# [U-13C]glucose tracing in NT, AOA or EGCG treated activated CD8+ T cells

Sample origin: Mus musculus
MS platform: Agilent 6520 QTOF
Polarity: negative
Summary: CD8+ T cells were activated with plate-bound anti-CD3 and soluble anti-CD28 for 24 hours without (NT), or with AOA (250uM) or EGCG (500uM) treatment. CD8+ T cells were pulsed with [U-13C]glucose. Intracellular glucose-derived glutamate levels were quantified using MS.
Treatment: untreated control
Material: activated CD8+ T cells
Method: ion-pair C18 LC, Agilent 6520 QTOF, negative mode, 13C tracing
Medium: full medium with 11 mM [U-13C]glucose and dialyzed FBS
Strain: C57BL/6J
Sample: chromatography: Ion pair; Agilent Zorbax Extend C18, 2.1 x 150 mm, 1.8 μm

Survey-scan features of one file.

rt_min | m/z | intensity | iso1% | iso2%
5.94 | 222.868 | 2.0e3 | - | -
5.94 | 282.824 | 1.8e3 | - | -
5.94 | 354.851 | 4.7e3 | - | -
5.94 | 422.835 | 4.4e3 | - | -
5.94 | 550.779 | 4.2e3 | - | -
5.94 | 618.768 | 3.6e3 | - | -
5.94 | 424.834 | 3.5e3 | - | -
5.94 | 290.857 | 3.3e3 | - | -
5.94 | 366.875 | 4.7e3 | - | -
5.94 | 490.823 | 4.5e3 | - | -
5.94 | 694.785 | 4.5e3 | - | -
5.94 | 696.783 | 4.3e3 | - | -
5.94 | 558.810 | 4.2e3 | - | -
5.94 | 626.796 | 4.2e3 | - | -
5.94 | 628.796 | 4.2e3 | - | -
5.94 | 560.808 | 4.1e3 | - | -
5.94 | 492.822 | 3.7e3 | - | -
5.94 | 764.772 | 3.4e3 | - | -
5.94 | 172.940 | 2.3e3 | - | -
5.95 | 840.789 | 4.5e3 | 32 | 66
5.95 | 908.777 | 3.4e3 | - | -
5.95 | 976.761 | 2.8e3 | - | -
5.95 | 910.776 | 2.5e3 | - | -
5.95 | 978.766 | 1.9e3 | - | -
5.95 | 1044.753 | 1.6e3 | 47 | -
5.95 | 778.815 | 1.3e3 | - | -
5.95 | 845.804 | 1.3e3 | - | -
5.95 | 1112.740 | 1.3e3 | - | -
5.95 | 812.814 | 1.3e3 | 58 | -
5.95 | 662.830 | 1.2e3 | - | -
5.96 | 920.806 | 2.5e3 | - | -
5.96 | 816.826 | 2.3e3 | - | -
5.96 | 748.838 | 1.6e3 | - | -
5.96 | 468.897 | 1.3e3 | - | -
5.96 | 952.801 | 1.8e3 | - | -
5.96 | 1258.746 | 1.8e3 | - | -
5.96 | 876.817 | 1.3e3 | - | -
5.96 | 1088.780 | 1.2e3 | - | -
5.97 | 884.818 | 1.7e3 | - | -
5.97 | 672.858 | 1.7e3 | - | -
